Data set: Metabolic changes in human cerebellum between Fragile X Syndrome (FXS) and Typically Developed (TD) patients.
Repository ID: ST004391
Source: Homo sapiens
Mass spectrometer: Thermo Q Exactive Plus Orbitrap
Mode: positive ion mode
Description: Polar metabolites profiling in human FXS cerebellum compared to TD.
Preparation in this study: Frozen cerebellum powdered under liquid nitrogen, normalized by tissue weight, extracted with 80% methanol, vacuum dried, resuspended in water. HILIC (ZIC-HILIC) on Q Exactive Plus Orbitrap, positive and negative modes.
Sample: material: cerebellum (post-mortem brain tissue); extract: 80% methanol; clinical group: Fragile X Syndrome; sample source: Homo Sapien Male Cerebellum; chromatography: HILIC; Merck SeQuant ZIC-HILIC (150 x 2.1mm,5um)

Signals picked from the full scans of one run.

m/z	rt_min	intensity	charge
241.180	6.94	3.8e4	-
477.212	6.94	3.8e4	-
137.046	6.97	2.4e5	-
243.134	6.97	2.0e5	1
199.015	6.97	1.7e5	-
201.087	6.97	1.7e5	-
239.102	6.97	9.8e4	-
307.065	6.97	9.3e4	-
364.171	6.97	6.0e4	-
317.218	6.97	4.3e4	-
134.081	6.99	2.4e5	-
285.083	6.99	2.2e5	-
153.041	6.99	2.1e5	-
306.159	6.99	1.7e5	-
200.103	6.99	1.4e5	-
323.038	6.99	6.5e4	-
130.050	6.99	4.6e4	-
418.266	6.99	3.7e4	-
186.185	6.99	3.0e4	-
265.104	6.99	2.6e4	-
330.141	7.02	1.5e5	-
160.984	7.02	9.5e4	-
230.113	7.02	9.0e4	-
160.097	7.02	6.6e4	-
122.077	7.02	3.8e4	-
110.060	7.02	3.6e4	-
256.916	7.02	3.4e4	-
124.041	7.02	2.3e4	-
402.357	7.02	1.9e4	-
187.108	7.04	2.9e5	-
182.165	7.04	2.5e5	-
284.197	7.04	2.5e5	1
86.097	7.04	2.4e5	-
150.058	7.04	2.1e5	-
101.108	7.04	2.1e5	-
194.085	7.04	2.1e5	-
146.165	7.04	1.8e5	-
168.069	7.04	1.6e5	-
134.118	7.04	1.6e5	-
183.149	7.04	1.5e5	-
161.092	7.04	1.5e5	-
212.212	7.04	1.3e5	-
212.085	7.04	1.3e5	-
212.087	7.04	1.1e5	-
143.118	7.04	1.0e5	-
133.134	7.04	9.9e4	-
160.181	7.04	9.9e4	-
99.092	7.04	9.7e4	-
143.082	7.04	9.2e4	-
129.139	7.04	8.8e4	-
270.169	7.04	8.2e4	-
212.108	7.04	8.2e4	-
125.107	7.04	7.7e4	-
267.174	7.04	6.8e4	-
144.066	7.04	6.4e4	-
358.233	7.04	6.3e4	-
142.086	7.04	6.3e4	-
314.269	7.04	5.2e4	-
340.267	7.04	5.2e4	-
202.107	7.04	5.1e4	-
388.255	7.04	4.9e4	-
680.479	7.04	4.1e4	-
316.212	7.04	4.1e4	-
128.143	7.04	4.1e4	-
285.181	7.04	4.1e4	-
418.379	7.04	3.9e4	-
126.128	7.04	3.8e4	-
257.160	7.04	3.7e4	-
180.160	7.04	3.7e4	-
122.072	7.04	3.7e4	-
222.962	7.04	3.6e4	-
124.112	7.04	3.3e4	-
142.098	7.04	3.1e4	-
663.453	7.04	3.0e4	-
128.954	7.06	9.1e4	-
215.158	7.06	5.8e4	-
262.129	7.06	5.2e4	-
301.151	7.06	3.7e4	-
123.079	7.06	2.5e4	-
124.087	7.09	9.3e4	-
253.129	7.09	5.3e4	-
159.077	7.09	3.7e4	-
188.092	7.09	3.0e4	-
758.220	7.09	3.0e4	-
190.144	7.11	8.4e4	-
138.055	7.11	6.6e4	-
304.198	7.11	5.1e4	-
252.144	7.11	4.5e4	-
180.102	7.11	3.6e4	-
160.901	7.11	3.5e4	-
150.092	7.11	2.7e4	-
361.198	7.14	7.8e4	-
227.642	7.14	5.6e4	-
164.092	7.14	4.8e4	-
561.474	7.14	3.4e4	-
106.051	7.14	2.8e4	-
432.228	7.14	2.8e4	-
430.389	7.14	2.5e4	-
334.161	7.14	2.5e4	-
284.135	7.16	1.9e5	-
278.153	7.16	9.5e4	-
144.927	7.16	7.8e4	-
270.106	7.16	7.2e4	-
183.160	7.16	5.3e4	-
199.011	7.16	3.2e4	-
248.931	7.16	3.2e4	-
684.202	7.16	3.0e4	-
297.242	7.16	2.8e4	-
753.518	7.16	2.4e4	-
207.098	7.19	2.7e5	-
217.155	7.19	2.4e5	-
162.122	7.19	2.2e5	-
162.104	7.19	2.0e5	-
162.180	7.19	8.9e4	-
103.039	7.19	8.1e4	-
162.126	7.19	7.4e4	-
333.192	7.19	7.0e4	-
181.008	7.19	6.3e4	-
365.174	7.19	6.3e4	-
229.079	7.19	6.0e4	-
201.123	7.19	4.3e4	-
157.984	7.19	3.9e4	-
234.650	7.19	3.8e4	-
170.117	7.19	3.3e4	-
156.077	7.19	3.3e4	-
183.149	7.19	3.1e4	-
190.050	7.19	2.8e4	-
216.123	7.19	2.7e4	-
151.086	7.19	2.4e4	-
164.057	7.19	2.2e4	-
123.041	7.21	2.3e5	-
162.124	7.21	1.8e5	-
162.099	7.21	1.3e5	-
162.093	7.21	1.2e5	-
160.133	7.21	1.1e5	-
162.045	7.21	8.2e4	-
162.076	7.21	7.5e4	-
444.281	7.21	6.1e4	-
83.086	7.21	4.7e4	-
334.172	7.21	3.8e4	-
154.087	7.21	3.4e4	-
300.195	7.21	3.4e4	-
156.102	7.21	3.4e4	-
95.086	7.21	3.3e4	-
286.080	7.21	3.2e4	-
200.201	7.21	3.1e4	-
384.179	7.21	3.1e4	-
424.363	7.21	2.6e4	-
144.102	7.23	1.1e5	-
124.087	7.23	5.8e4	-
407.111	7.23	4.9e4	-
147.022	7.23	4.8e4	-
125.038	7.23	4.5e4	-
176.128	7.23	4.2e4	-
159.989	7.23	3.7e4	-
231.098	7.23	3.6e4	-
162.142	7.23	3.4e4	-
87.045	7.23	3.3e4	-
136.112	7.23	3.2e4	-
126.055	7.23	2.8e4	-
175.108	7.26	1.4e5	-
198.017	7.26	1.3e5	-
281.080	7.26	4.5e4	-
178.107	7.26	4.3e4	-
157.097	7.26	3.6e4	-
201.976	7.26	3.6e4	-
157.170	7.26	3.0e4	-
136.062	7.26	2.5e4	-
100.040	7.26	2.5e4	-
243.109	7.28	2.9e5	1
318.177	7.28	1.4e5	-
218.059	7.28	6.0e4	-
203.053	7.28	5.9e4	-
114.980	7.28	3.2e4	-
158.992	7.28	3.2e4	-
174.007	7.28	3.1e4	-
231.111	7.28	3.1e4	-
126.128	7.28	2.5e4	-
147.065	7.28	2.3e4	-
155.107	7.28	2.2e4	-
266.111	7.28	2.1e4	-
166.053	7.31	1.6e5	-
256.916	7.31	4.0e4	-
109.101	7.31	3.9e4	-
275.184	7.31	3.7e4	-
186.185	7.31	3.6e4	-
537.278	7.31	3.2e4	-
250.927	7.31	3.1e4	-
175.119	7.31	3.1e4	-
126.091	7.31	3.0e4	-
242.054	7.31	2.5e4	-
160.181	7.31	1.8e4	-
279.118	7.33	5.8e4	-
315.202	7.33	5.7e4	-
88.073	7.33	3.8e4	-
140.126	7.33	3.4e4	-
485.276	7.33	3.4e4	-
122.077	7.33	3.2e4	-
318.166	7.33	2.9e4	-
100.051	7.33	2.4e4	-
132.089	7.33	1.9e4	-
247.165	7.36	3.5e4	-
103.087	7.36	3.5e4	-
171.100	7.36	3.1e4	-
326.164	7.36	2.9e4	-
255.195	7.36	2.1e4	-
222.149	7.36	1.8e4	-
96.081	7.38	2.0e5	-
334.186	7.38	3.7e4	-
156.150	7.38	3.4e4	-
169.097	7.38	2.9e4	-
268.163	7.40	7.9e4	-
226.080	7.40	7.1e4	-
260.000	7.40	4.4e4	-
126.103	7.40	3.8e4	-
414.190	7.40	3.6e4	-
152.071	7.40	2.8e4	-
156.007	7.40	2.7e4	-
576.465	7.40	2.4e4	-
204.098	7.43	2.4e5	1
269.040	7.43	1.2e5	-
331.209	7.43	4.8e4	-
218.973	7.43	4.7e4	-
160.060	7.43	4.7e4	-
212.109	7.43	4.4e4	-
457.269	7.43	4.0e4	-
174.087	7.43	3.9e4	-
291.022	7.43	3.5e4	-
172.146	7.43	3.4e4	-
252.090	7.43	3.1e4	-
139.087	7.43	2.4e4	-
133.061	7.43	2.4e4	-
290.171	7.45	1.2e5	-
292.116	7.45	8.7e4	-
98.985	7.45	5.2e4	-
117.066	7.45	3.8e4	-
74.100	7.45	3.6e4	-
134.063	7.45	3.4e4	-
159.157	7.45	2.9e4	-
344.091	7.45	2.6e4	-
141.102	7.45	2.5e4	-
419.097	7.45	2.3e4	-
219.174	7.45	2.2e4	-
361.171	7.45	2.0e4	-
276.144	7.48	2.9e5	1
114.092	7.48	2.4e5	-
254.069	7.48	1.4e5	-
265.085	7.48	1.1e5	-
259.092	7.48	9.7e4	-
380.112	7.48	3.5e4	-
180.067	7.48	3.3e4	-
289.139	7.48	3.3e4	-
344.181	7.48	3.1e4	-
186.149	7.48	3.0e4	-
113.104	7.48	2.5e4	-
877.010	7.48	2.5e4	-
120.102	7.48	2.4e4	-
75.056	7.48	2.3e4	-
122.027	7.48	1.9e4	-
666.132	7.50	1.4e5	1
212.085	7.50	1.2e5	-
574.094	7.50	6.3e4	-
300.165	7.50	6.2e4	-
334.140	7.50	3.9e4	-
299.171	7.50	3.7e4	-
122.071	7.50	3.2e4	-
288.167	7.50	3.1e4	-
171.142	7.50	2.4e4	-
348.070	7.53	1.7e5	-
213.094	7.53	8.5e4	-
218.102	7.53	6.9e4	-
176.953	7.53	5.9e4	-
406.132	7.53	4.7e4	-
403.132	7.53	4.6e4	-
429.208	7.53	4.5e4	-
261.090	7.53	3.7e4	-
178.949	7.53	3.3e4	-
663.453	7.53	3.2e4	-
193.122	7.53	2.8e4	-
230.175	7.53	2.4e4	-
240.142	7.53	2.1e4	-
226.180	7.53	2.0e4	-
183.102	7.53	1.9e4	-
262.073	7.55	9.9e4	-
216.981	7.55	9.2e4	-
221.042	7.55	5.3e4	-
381.150	7.55	4.9e4	-
228.144	7.55	4.4e4	-
150.113	7.55	3.8e4	-
276.979	7.55	3.7e4	-
256.139	7.55	3.3e4	-
119.090	7.55	3.2e4	-
334.938	7.55	3.2e4	-
177.952	7.55	2.0e4	-
257.153	7.57	2.2e5	1
215.983	7.57	1.6e5	-
214.099	7.57	1.2e5	-
84.045	7.57	9.6e4	-
147.076	7.57	9.6e4	-
217.979	7.57	8.1e4	-
74.099	7.57	6.3e4	-
274.982	7.57	5.8e4	-
356.017	7.57	3.6e4	-
192.958	7.57	3.3e4	-
330.165	7.57	3.1e4	-
218.978	7.57	3.0e4	-
304.175	7.57	3.0e4	-
145.170	7.57	2.2e4	-
170.129	7.57	2.2e4	-
149.096	7.57	1.9e4	-
188.107	7.57	1.9e4	-
279.101	7.60	2.0e5	-
174.957	7.60	1.7e5	-
270.119	7.60	1.3e5	-
173.056	7.60	8.9e4	-
290.182	7.60	8.9e4	-
101.071	7.60	8.0e4	-
80.948	7.60	6.3e4	-
304.096	7.60	5.7e4	-
175.955	7.60	5.1e4	-
236.113	7.60	4.8e4	-
188.103	7.60	4.0e4	-
684.202	7.60	3.4e4	-
533.387	7.60	2.7e4	-
160.181	7.60	2.4e4	-
316.009	7.60	2.3e4	-
139.087	7.60	2.0e4	-
233.063	7.62	2.3e5	-
256.090	7.62	8.7e4	-
124.087	7.62	7.5e4	-
192.087	7.62	5.0e4	-
322.107	7.62	3.8e4	-
188.092	7.62	3.5e4	-
231.134	7.62	3.4e4	-
709.515	7.62	2.9e4	-
249.037	7.62	2.8e4	-
228.123	7.62	2.8e4	-
127.123	7.62	2.5e4	-
145.061	7.62	2.3e4	-
256.263	7.62	2.3e4	-
144.065	7.62	2.1e4	-
152.071	7.62	2.1e4	-
337.160	7.65	1.7e5	-
248.113	7.65	1.4e5	-
260.160	7.65	6.1e4	-
134.081	7.65	4.2e4	-
231.097	7.65	3.8e4	-
261.108	7.65	3.4e4	-
306.166	7.65	3.1e4	-
286.114	7.65	3.1e4	-
91.123	7.65	3.1e4	-
219.976	7.65	2.7e4	-
162.076	7.65	2.2e4	-
124.076	7.65	2.0e4	-
241.129	7.67	1.0e5	-
314.084	7.67	9.8e4	-
88.079	7.67	3.6e4	-
285.181	7.67	3.5e4	-
167.107	7.67	2.7e4	-
758.220	7.67	2.5e4	-
205.101	7.67	2.2e4	-
211.169	7.67	2.1e4	-
222.149	7.67	1.8e4	-
163.071	7.70	2.1e5	-
277.096	7.70	2.0e5	1
120.066	7.70	1.3e5	-
255.145	7.70	1.1e5	-
220.133	7.70	6.1e4	-
187.071	7.70	5.9e4	-
186.087	7.70	5.9e4	-
265.103	7.70	4.7e4	-
318.177	7.70	4.3e4	-
257.124	7.70	4.0e4	-
280.032	7.70	3.9e4	-
200.201	7.70	3.0e4	-
98.072	7.70	2.9e4	-
117.139	7.70	2.9e4	-
311.090	7.72	9.0e4	-
297.117	7.72	9.0e4	-
185.053	7.72	3.2e4	-
275.081	7.72	2.8e4	-
114.980	7.72	2.1e4	-
191.103	7.75	2.2e5	-
74.061	7.75	1.6e5	-
351.158	7.75	1.4e5	-
161.092	7.75	8.2e4	-
128.954	7.75	6.3e4	-
144.928	7.75	5.1e4	-
346.124	7.75	4.8e4	-
270.108	7.75	3.6e4	-
333.169	7.77	2.2e5	-
102.055	7.77	2.2e5	-
164.067	7.77	9.8e4	-
365.105	7.77	7.4e4	-
173.092	7.77	6.1e4	-
234.097	7.77	4.6e4	-
128.071	7.77	3.2e4	-
186.185	7.77	2.8e4	-
182.009	7.77	2.3e4	-
317.193	7.79	1.0e5	-
